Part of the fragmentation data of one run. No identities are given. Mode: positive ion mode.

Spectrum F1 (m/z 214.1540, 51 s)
197.1312:100 214.1523:93 113.0361:51 127.0894:43 172.9879:27 85.0409:24 154.9849:19 155.0840:11 112.0446:7 93.0772:7 112.9705:6 197.0844:5 173.0001:5 131.0835:4

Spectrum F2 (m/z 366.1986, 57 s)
279.0930:100 88.1135:52 366.1943:30 201.0455:15 282.1761:12 349.2949:9 349.1982:9 223.1053:8 324.1964:5 84.0806:4 181.0614:3 138.0293:3

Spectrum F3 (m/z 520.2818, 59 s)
520.2815:100 88.1142:34 503.3156:14 133.0847:6 347.2522:5 174.1328:4 174.1250:3 462.2771:3 88.0741:2 102.1323:2 310.9076:2 437.1762:1

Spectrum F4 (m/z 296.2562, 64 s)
149.0233:100 279.1591:29 296.2563:26 205.0852:11 57.0725:4 121.0289:3

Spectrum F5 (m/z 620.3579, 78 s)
620.3567:100 88.1125:18 603.4056:2 533.2623:1 523.4139:1 540.4556:1 540.4293:1 233.1897:1 491.7435:1

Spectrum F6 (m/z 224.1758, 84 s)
224.1745:100 123.0559:24 182.1653:23 165.1046:20 141.1010:16 165.0611:16 140.0798:14 182.1264:12 140.1210:11 141.1410:9 207.1621:9 93.0734:7 88.1150:6 84.0829:6 182.0959:4 150.0209:4 91.0521:4 122.0343:3

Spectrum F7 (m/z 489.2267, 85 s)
489.2269:100 105.0706:31 249.1127:10 428.8925:9 369.1737:7 119.0519:7 368.9631:5 293.0951:5 366.8986:4 472.3313:4 429.0650:3 234.1929:3 384.9185:3 383.1566:3 193.0845:3 383.1441:2 209.1358:2 247.0994:1

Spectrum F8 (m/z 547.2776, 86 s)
547.2794:100 530.3772:28 59.0635:13 292.2450:5 247.2110:4 133.0849:3 119.0839:2 165.0938:2 404.2413:2 253.1479:2 291.2457:2 404.2211:2 545.5787:2 529.3853:2 336.2563:2 166.0963:1 545.5409:1 209.1184:1

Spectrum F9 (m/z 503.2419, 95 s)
503.2427:100 119.0848:20 105.0701:15 486.3443:15 249.1144:7 338.9716:7 383.1856:7 369.1704:7 133.0654:5 421.2282:4 119.0480:3 323.2257:3 263.1247:3 320.9128:2 397.1585:2 293.1107:2 147.0773:2 88.1100:2

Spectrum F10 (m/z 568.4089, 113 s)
510.3536:100 568.4073:13 184.0732:12 492.3441:8

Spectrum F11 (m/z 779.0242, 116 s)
532.3389:100 779.0234:44 516.3654:28 473.2674:19 533.3439:10 457.2851:8 104.1074:4

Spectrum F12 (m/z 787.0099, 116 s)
532.3375:100 787.0099:23 473.2647:22 533.3416:8

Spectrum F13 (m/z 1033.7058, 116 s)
1033.7010:100 1025.7089:31 532.3359:25 524.3720:20 473.2630:5 516.3625:5 533.3416:3 1026.6959:2 1024.7070:2 457.2840:2 198.0894:1 104.1067:1

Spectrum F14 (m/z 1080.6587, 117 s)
532.3394:100 1080.6730:94 1049.6639:57 1022.7160:38 1050.1729:22 473.2621:18 533.3434:14 104.1080:13 1041.7018:9 1050.6768:8 1021.7065:8 1042.6780:7 1019.6757:7 1041.6703:7 613.4552:7 1020.1172:5 511.3587:4 1050.6262:3

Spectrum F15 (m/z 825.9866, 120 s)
532.3385:100 794.9897:32 473.2601:25 104.1071:21 825.9784:17 795.9835:17 533.3386:12 611.3032:11 766.2059:9 764.2549:9 663.1287:7 611.2593:7 661.1508:5 766.2383:5 764.2944:5 795.4658:4 510.3522:4

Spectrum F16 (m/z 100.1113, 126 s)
100.1143:100 55.0575:96 83.0869:79 53.0411:3 54.8924:3

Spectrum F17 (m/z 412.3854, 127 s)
412.3913:100 88.1140:57 100.1124:51 325.2809:42 395.2683:15 377.2938:12 208.1726:10 83.0870:7 359.3150:6 354.2763:6 325.1771:5 325.2236:5 325.3115:4 102.1245:3 180.1769:3 395.4027:3 59.0619:2

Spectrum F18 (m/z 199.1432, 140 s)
199.1431:100 157.9757:80 98.9632:32 157.0977:25 98.9767:18 116.9500:18 113.9854:12 158.0118:12 57.9376:10 181.1173:8 180.9782:7 157.1324:7 157.0670:6 140.0662:6 115.0564:6 74.0982:6 140.0049:5 130.9641:5

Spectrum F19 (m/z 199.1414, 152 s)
199.1422:100 157.9746:89 157.0980:29 98.9622:26 158.0131:22 116.9497:21 113.9824:16 98.9788:15 181.0908:14 130.9647:13 180.9754:11 115.0517:10 140.0097:8 57.9367:8 139.0888:7 54.9894:6 74.0289:6 87.0577:5

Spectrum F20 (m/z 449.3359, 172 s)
449.3380:100 59.0630:49 366.2019:9 88.1133:3 414.3011:3 348.2042:2 362.2027:2 350.3506:2 241.0591:2 366.1619:2 102.1262:2 84.0828:2 389.2361:2 350.2001:2 279.1701:1

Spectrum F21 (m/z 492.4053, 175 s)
102.1283:100 492.4030:68 475.2958:64 363.1719:49 419.2343:37 307.1063:20 251.0481:12 411.0997:7 475.1803:4 325.2173:4

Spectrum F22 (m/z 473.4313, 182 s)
413.2671:100 473.4318:90 88.1130:66 414.2674:10 301.1333:6 413.2960:5 415.2735:4

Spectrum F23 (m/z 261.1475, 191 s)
98.9768:100 160.0372:24 139.9988:20 158.9970:19 99.9812:17 159.0328:10 160.0024:8 159.0428:8 200.0612:8 141.0050:5 54.9920:3 201.0562:3

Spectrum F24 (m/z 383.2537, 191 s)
383.2551:100 309.2091:45 323.2237:10 325.2899:8 325.2306:8 325.2724:5 301.1391:3 88.1111:3 208.1676:3 59.0690:2 84.0805:2 341.2162:2 284.2288:2

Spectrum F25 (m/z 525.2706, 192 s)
465.2505:100 525.2710:46 391.2139:25 443.2608:12 213.0036:11 367.2935:6 180.9771:4

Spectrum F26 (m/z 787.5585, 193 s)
443.2595:100 787.5563:61 727.5351:31 309.2113:14 401.2542:9 653.5002:8 383.2477:6 635.4797:5 397.2901:3

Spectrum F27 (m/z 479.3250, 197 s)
88.1133:100 89.1163:25 479.3246:21 59.0626:7

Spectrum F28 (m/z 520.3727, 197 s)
520.3743:100 100.1137:36 414.2673:20 503.3028:10 130.1613:6 460.2491:3 133.0850:3 88.1097:3 371.0952:3 83.0850:3 433.2379:2 371.2325:2 129.0567:2 102.1255:2 485.2608:2 419.2355:2 413.2633:2 100.0911:1

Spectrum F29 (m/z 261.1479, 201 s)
98.9773:100 160.0348:36 140.0018:35 159.0343:30 159.9996:28 201.0324:28 99.9819:27 141.0061:19 244.1396:17 200.0591:16 141.0404:16 158.9963:13 219.1005:8 200.9357:7 220.0619:7 201.0571:6 200.0217:6 226.1774:6

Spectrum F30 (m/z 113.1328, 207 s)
71.9458:100 95.0550:88 71.0131:43 69.0464:37 85.0788:31 85.0831:21 70.0717:19 67.0572:9

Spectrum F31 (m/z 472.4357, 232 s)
413.2659:100 414.2711:62 102.1283:45 472.4363:29 301.1429:4

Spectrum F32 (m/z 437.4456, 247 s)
88.1132:100 437.4462:76 392.2871:48 149.0232:29 350.3397:19 150.0273:11 167.0327:5 420.3179:5 280.1597:4 391.2827:4 396.2896:3

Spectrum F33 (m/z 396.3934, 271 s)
396.3907:100 59.0645:74 102.1287:28 88.1180:22 379.3579:20 270.1384:8 284.1637:4

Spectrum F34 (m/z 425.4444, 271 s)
88.1141:100 425.4414:82 408.3443:38 239.1475:37 102.1286:34 327.2990:34 240.1546:26 407.2492:21 280.8579:7 338.2055:4

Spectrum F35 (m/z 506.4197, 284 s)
506.4199:100 88.1136:83 116.1448:17 471.2284:4 102.1288:3 116.1091:3

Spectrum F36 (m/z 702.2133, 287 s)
702.2112:100 355.0692:48 371.1015:45 429.0882:34 445.1196:33 341.0179:22 281.0521:16 223.0632:12 667.1764:11 266.9977:8 297.0830:8 519.1368:3 207.0332:3 315.0932:2 685.1811:2 651.1509:1

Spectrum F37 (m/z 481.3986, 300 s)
481.3974:100 88.1129:62 89.1164:32 413.2656:18 90.1178:9 394.2461:7 257.0060:5 423.2254:5 464.3765:4 394.2254:4 419.8428:3 298.0804:3 359.8080:3 281.0515:2 428.3211:2 419.1750:2 132.1424:2

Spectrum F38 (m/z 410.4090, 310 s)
393.2918:100 149.0234:65 150.0266:63 151.0284:34 410.4109:29 59.0630:14 167.0334:10 281.1648:10 168.0375:10 169.0387:6 88.1135:6 280.1612:5 323.2037:4 392.2905:3 71.0875:3

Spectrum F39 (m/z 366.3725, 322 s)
279.0936:100 366.3728:60 88.1136:48 201.0452:10 349.3458:7 349.2979:5 223.1069:5 331.3357:5 282.1843:4 331.2573:3

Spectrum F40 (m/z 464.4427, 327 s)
464.4432:100 74.0978:87 264.2679:69 447.3472:20 339.3470:20 149.0232:11 282.2770:9 417.3199:9 446.4357:9 252.2728:9 88.1135:8 257.2661:6 165.0407:5 381.2007:4 434.4378:3 167.0361:3

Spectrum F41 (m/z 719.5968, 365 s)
719.5962:100 184.0737:46 185.0770:20 186.0785:8 701.5865:3

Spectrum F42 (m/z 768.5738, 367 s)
768.5739:100 739.5711:12 88.1141:10 737.0547:4 556.4996:3 680.4830:2 681.4733:2 573.4222:1 740.5674:1 748.5401:1

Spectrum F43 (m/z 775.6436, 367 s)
717.5901:100 184.0735:23 775.6440:15

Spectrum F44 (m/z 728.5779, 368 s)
717.5879:100 680.4982:38 184.0732:30 556.5040:20 728.5781:16 718.5876:14 681.4882:3

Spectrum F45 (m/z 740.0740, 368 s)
681.5012:100 680.4974:57 557.5082:52 556.5070:42 740.0725:21

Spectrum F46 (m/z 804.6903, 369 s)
717.5906:100 414.2700:33 413.2664:31 184.0733:19 804.6924:7

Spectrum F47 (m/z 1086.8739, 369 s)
717.5881:100 739.5695:66 1086.8667:42 680.4977:12 740.5714:11 184.0721:11 718.6039:5 718.5827:4

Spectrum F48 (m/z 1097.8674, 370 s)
739.5711:100 1097.8612:76 680.4975:16 740.5776:11 556.5065:4

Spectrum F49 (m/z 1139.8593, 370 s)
739.5712:100 680.4930:13 740.5689:12 824.5374:11 741.5919:11 680.5125:9 1108.8375:4 1079.2869:4 556.4975:4 104.1071:4

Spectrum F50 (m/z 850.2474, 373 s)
850.2527:100 355.0718:31 371.1003:24 445.1224:15 429.0906:13 815.2154:11 281.0498:8 341.0186:6 739.5681:5 503.1091:4 297.0862:3 223.0630:3 267.0001:2 740.5720:2 819.0324:2 680.4921:2 519.1378:2 577.1282:1

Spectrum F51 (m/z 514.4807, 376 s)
514.4795:100 88.1136:77 413.2716:40 456.3357:9 329.2100:5 123.0925:4 497.4552:3 124.0959:3 392.8178:3 328.1918:2

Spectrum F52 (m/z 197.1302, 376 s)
197.1269:100 113.0343:75 155.0795:49 113.9489:42 113.0504:23 141.0894:21 57.0747:10 84.0828:8 155.9814:5 154.9677:5

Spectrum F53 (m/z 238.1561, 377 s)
238.1583:100 88.1128:100 84.0821:24 221.1499:19 154.0955:13 221.1411:13 196.1140:13 203.0889:10 196.9173:10 127.0837:9 155.0813:8 196.1545:8 137.0369:6 155.1179:5 137.1038:4 137.0691:4

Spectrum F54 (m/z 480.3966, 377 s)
480.3950:100 88.1131:93 89.1157:30 372.9680:3 90.1221:3

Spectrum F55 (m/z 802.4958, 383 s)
802.4927:100 715.4575:26 532.2330:13 445.2014:8 223.9712:5 579.5336:2

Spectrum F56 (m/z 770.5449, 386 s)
581.5403:100 580.5378:21 579.5343:16 753.5543:10

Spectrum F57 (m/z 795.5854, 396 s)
579.5337:100 778.5576:17 795.5837:12

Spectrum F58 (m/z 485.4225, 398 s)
59.0626:100 425.3348:19 327.2979:17 59.0776:16 398.2257:14 88.1127:11 364.9974:9 84.0825:8

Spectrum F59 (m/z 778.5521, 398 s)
579.5342:100 778.5573:72 593.5503:18 743.6151:6

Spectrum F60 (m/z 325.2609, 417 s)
88.1135:100 308.2651:22 238.1566:20 208.1676:20 242.1837:15 283.1696:14 180.1733:11 223.1065:10 224.1764:8 224.1342:8 264.9843:7 242.1527:7 163.1481:6 308.1502:4 139.0134:4 308.2491:4 100.1147:4 223.1191:4

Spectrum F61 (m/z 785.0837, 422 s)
726.5103:100 785.0805:64 725.5048:62 602.5170:54 601.5139:41 580.5350:20 579.5336:18 146.9813:16

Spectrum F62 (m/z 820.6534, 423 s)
762.5988:100 820.6528:19 184.0735:11

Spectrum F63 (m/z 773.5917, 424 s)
762.5998:100 184.0734:17 763.5995:17 773.5901:16 725.5079:13 601.5187:9 579.5325:4

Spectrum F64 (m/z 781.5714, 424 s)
781.5711:100 492.3438:24 646.4420:7 579.5314:6 742.4728:2 646.9556:2 580.5262:2 492.2868:2 741.4913:2 654.3236:2 654.2780:1 493.3525:1 762.5898:1 741.4647:1 762.6242:1 433.2538:1

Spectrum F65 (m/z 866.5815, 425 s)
866.5835:100 784.5798:86 725.5026:14 601.5098:5 579.5303:3

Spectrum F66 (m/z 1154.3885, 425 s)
784.5796:100 762.5958:69 1154.3872:49 763.5870:11 785.5753:9 764.6018:7 601.5232:7 763.6138:6 725.5145:4 184.0739:3 878.5931:3

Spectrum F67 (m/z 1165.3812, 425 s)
784.5821:100 1165.3750:65 785.5876:14 725.5145:7 601.5169:4

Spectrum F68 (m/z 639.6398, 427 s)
639.6382:100 88.1135:62 534.5241:30 552.5339:13 264.2683:9 516.5138:2

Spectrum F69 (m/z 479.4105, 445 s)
88.1135:100 89.1166:22

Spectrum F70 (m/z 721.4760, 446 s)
580.5368:100 721.4735:79 579.5358:8 451.2191:5

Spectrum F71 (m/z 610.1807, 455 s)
610.1835:100 355.0669:41 281.0474:10 221.0820:8 415.0327:7 266.9961:6 400.9842:5 575.5220:3 371.0997:3 326.9767:3 489.0399:3 550.1871:2 147.0673:2 575.4896:2 337.2728:2 593.4459:2 59.0658:1

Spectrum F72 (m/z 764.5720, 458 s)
764.5699:100 579.5334:34 102.1284:12

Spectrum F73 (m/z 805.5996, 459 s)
414.2697:100 143.1544:75 415.2702:59 413.2687:58 743.4556:15 745.4773:8 413.9494:5 143.1169:4 667.4990:3

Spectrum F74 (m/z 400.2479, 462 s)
88.1136:100 400.2516:37 383.2837:14 271.1534:14 165.0933:4 383.2589:4

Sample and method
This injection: material: lipid standards; method: reversed-phase LC-MS, positive mode, QTOF; run type: standard
Dataset: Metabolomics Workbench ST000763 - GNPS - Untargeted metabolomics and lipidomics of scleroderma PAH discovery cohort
